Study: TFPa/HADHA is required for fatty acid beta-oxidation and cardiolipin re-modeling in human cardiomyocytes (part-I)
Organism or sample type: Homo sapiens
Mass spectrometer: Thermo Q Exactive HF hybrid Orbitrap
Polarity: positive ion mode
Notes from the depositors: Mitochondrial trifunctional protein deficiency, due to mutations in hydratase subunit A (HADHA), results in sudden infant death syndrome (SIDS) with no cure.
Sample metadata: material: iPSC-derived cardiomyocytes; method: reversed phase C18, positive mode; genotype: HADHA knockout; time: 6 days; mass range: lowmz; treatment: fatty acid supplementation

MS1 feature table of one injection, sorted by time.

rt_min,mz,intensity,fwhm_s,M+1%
2.26,387.2793,7.9e5,2,24
2.26,350.3264,4.6e5,3,24
2.26,504.4045,1.9e5,3,22
2.28,226.9512,2.0e5,33,-
2.29,141.0004,2.2e6,22,-
2.29,478.3891,2.7e5,4,35
2.29,214.1018,6.0e5,19,-
2.32,187.0575,3.2e5,33,-
2.32,424.2634,8.7e5,3,37
2.33,452.2949,3.0e5,4,34
2.33,278.8934,2.1e5,40,-
2.34,325.2203,7.3e5,49,-
2.35,380.2793,3.3e5,32,-
2.36,286.2291,1.2e6,4,20
2.36,164.9300,2.0e5,45,-
2.36,317.1148,1.9e5,9,-
2.36,269.2264,9.1e5,3,19
2.36,228.1048,1.9e5,57,-
2.38,366.2638,8.0e5,44,-
2.39,198.1767,2.1e5,6,-
2.39,259.1473,3.1e5,9,10
2.39,498.4151,2.8e5,3,40
2.39,144.9821,2.3e5,6,-
2.40,353.2661,3.8e5,3,20
2.43,366.2315,5.5e5,5,-
2.43,488.3107,4.7e5,3,-
2.43,434.2188,4.6e5,5,-
2.43,350.2541,3.5e5,77,-
2.43,510.2931,2.6e5,2,-
2.43,502.2069,2.1e5,4,-
2.43,510.3917,2.0e5,2,-
2.44,466.3291,1.5e6,4,28
2.44,129.1022,6.0e5,15,-
2.44,728.6184,4.6e5,4,-
2.44,495.3611,4.3e5,4,30
2.44,320.2346,4.0e5,5,-
2.44,647.5030,3.9e5,3,-
2.44,212.2009,3.7e5,3,-
2.44,125.1073,2.5e5,26,-
2.45,585.5328,2.3e6,4,-
2.45,326.3164,8.3e5,4,19
2.45,276.5741,6.6e5,2,-
2.45,226.2165,5.2e5,4,-
2.45,240.2318,2.8e5,3,-
2.45,140.8849,2.2e6,3,-
2.45,140.8884,1.3e6,3,-
2.45,141.1357,8.8e5,3,-
2.45,141.1392,4.9e5,3,-
2.45,283.5924,4.5e5,3,-
2.46,247.2420,1.4e6,4,29
2.46,408.2931,8.9e5,2,-
2.46,283.5857,7.1e5,4,-
2.46,280.9822,6.3e5,3,-
2.46,184.1696,3.4e5,4,-
2.46,918.7456,1.9e5,3,-
2.46,156.1382,1.8e5,4,-
2.47,586.5365,8.7e5,4,-
2.47,288.2870,7.0e5,4,-
2.47,288.1672,3.8e5,1,-
2.47,135.0837,3.1e5,4,-
2.48,403.2818,2.0e5,1,-
2.50,342.3114,2.2e5,4,-
2.50,288.9217,1.8e5,24,-
2.51,278.8934,1.9e5,27,-
2.53,480.4047,4.9e5,4,34
2.54,423.4307,7.0e5,3,36
2.54,353.2660,3.9e5,3,29
2.57,132.1382,2.9e5,19,-
2.58,429.2973,2.0e5,3,36
2.60,379.2818,4.4e5,3,-
2.61,214.0704,2.0e5,9,-
2.65,414.3215,1.9e5,4,16
2.66,419.2766,3.4e5,3,22
2.68,454.3892,2.6e5,4,33
2.69,144.9821,2.1e5,13,-
2.70,141.0004,1.9e6,10,-
2.70,174.1276,2.3e5,4,-
2.70,164.9299,2.3e5,28,-
2.71,214.1014,6.3e5,18,-
2.71,296.2947,3.0e5,3,22
2.71,259.1473,3.0e5,28,-
2.71,347.2481,2.8e5,4,31
2.72,379.2819,8.5e5,3,-
2.72,270.2792,3.9e5,3,23
2.72,308.2949,2.7e5,3,21
2.73,520.3686,3.9e5,3,40
2.77,214.1087,1.8e5,17,-
2.77,141.0004,2.1e6,8,7
2.77,214.1053,3.0e5,31,-
2.78,454.3890,2.0e6,3,30
2.78,244.1909,2.0e5,3,-
2.79,228.1958,2.1e6,3,15
2.79,431.3841,1.6e6,3,28
2.79,408.3084,1.1e6,3,26
2.79,226.1802,7.9e5,3,10
2.79,270.2427,4.4e5,3,21
2.79,430.3639,3.2e5,2,27
2.79,227.2118,2.0e5,2,-
2.80,473.4312,4.2e5,3,36
2.80,250.1777,3.4e5,3,10
2.81,144.9821,2.1e5,18,-
2.82,325.2203,9.6e5,37,12
2.82,554.1759,8.8e5,3,-
2.82,555.1766,5.2e5,2,-
2.82,556.1739,3.8e5,2,33
2.82,371.1009,3.7e5,2,26
2.82,506.4204,2.9e5,2,29
2.82,164.9205,2.1e5,74,-
2.85,367.2817,1.6e6,3,22
2.87,387.2792,2.0e5,3,-
2.88,480.4049,4.0e5,3,26
2.88,198.1766,2.4e5,37,-
2.89,135.0838,2.9e5,24,-
2.90,296.2947,2.6e5,3,24
2.90,211.1935,1.9e5,20,-
2.92,518.3687,1.1e6,3,31
2.92,523.3240,3.9e5,3,40
2.92,546.4005,3.5e5,3,38
2.93,141.0004,2.3e6,8,-
2.93,473.4313,3.9e5,3,-
2.93,250.1777,2.9e5,2,-
2.93,430.3636,2.7e5,3,-
2.94,228.1958,2.0e6,3,18
2.94,431.3841,1.6e6,3,28
2.94,244.1908,8.6e5,3,12
2.94,214.1017,6.7e5,18,-
2.94,226.1801,5.3e5,3,8
2.94,270.2427,3.9e5,3,-
2.94,328.3209,3.1e5,3,-
2.95,408.3084,1.2e6,2,24
2.95,310.3105,3.2e5,3,-
2.96,435.2692,4.9e5,2,20
2.96,497.2394,2.4e5,3,-
2.96,487.2110,2.1e5,3,-
2.96,483.1990,1.9e5,3,-
2.96,543.1546,1.9e5,3,-
2.96,362.3264,2.2e6,2,20
2.96,711.5747,1.5e6,3,37
2.96,156.1131,1.1e6,51,9
2.96,327.2893,7.1e5,3,22
2.96,383.2557,4.7e5,4,24
2.96,371.2403,3.9e5,6,26
2.96,429.2523,3.6e5,3,24
2.96,425.2401,1.9e5,2,-
2.96,763.5162,1.9e5,2,-
2.96,351.3078,1.9e5,3,-
2.98,131.1624,1.1e6,19,-
3.02,464.3158,1.9e5,6,-
3.03,141.0003,1.8e6,2,-
3.03,164.9205,2.2e5,8,-
3.03,317.1147,2.9e5,6,27
3.04,395.2767,4.0e5,3,24
3.04,214.0738,3.2e5,8,-
3.04,466.4096,1.9e5,2,-
3.05,339.2868,9.6e5,2,19
3.05,226.9512,2.3e5,38,-
3.05,579.2928,1.9e5,5,-
3.06,482.4202,1.1e6,2,33
3.06,211.1935,2.8e5,6,-
3.06,225.2093,2.2e5,6,-
3.06,323.1965,2.0e5,7,-
3.06,422.3837,2.1e5,3,-
3.08,329.3524,4.7e5,2,-
3.08,344.3270,3.6e5,2,-
3.08,160.0228,3.3e5,29,-
3.08,216.9226,3.2e5,37,-
3.09,589.5639,7.6e5,2,45
3.09,328.3320,2.8e5,2,-
3.09,214.1052,2.5e5,4,-
3.09,371.3995,2.0e5,1,-
3.09,415.2114,1.8e5,15,-
3.09,612.4044,1.8e5,1,-
3.09,325.3211,8.8e5,3,31
3.09,344.3521,3.6e5,2,-
3.09,497.3771,2.1e5,2,-
3.10,206.0893,6.9e5,25,-
3.10,281.1649,4.8e5,27,-
3.10,682.5980,3.3e5,2,-
3.11,387.2794,6.0e5,2,-
3.11,560.3994,3.7e5,2,-
3.11,405.3187,3.2e5,2,-
3.11,537.2096,2.7e5,2,-
3.11,539.2074,2.3e5,2,-
3.11,279.1410,2.1e5,9,-
3.12,489.2797,1.5e6,4,26
3.12,503.4572,4.2e5,4,36
3.12,483.2626,4.2e5,4,-
3.13,156.1131,1.2e6,19,-
3.13,236.1675,1.1e6,5,-
3.13,443.3479,1.0e6,3,30
3.13,500.4306,5.6e5,3,43
3.13,265.2525,3.1e5,3,-
3.13,258.0975,2.2e5,51,-
3.13,472.3997,2.1e5,3,-
3.14,486.4149,6.0e5,3,28
3.14,393.2895,4.6e5,14,-
3.14,214.0332,3.7e5,3,-
3.14,541.2439,2.5e5,3,-
3.15,129.1022,6.7e5,46,-
3.15,506.2702,2.6e5,4,-
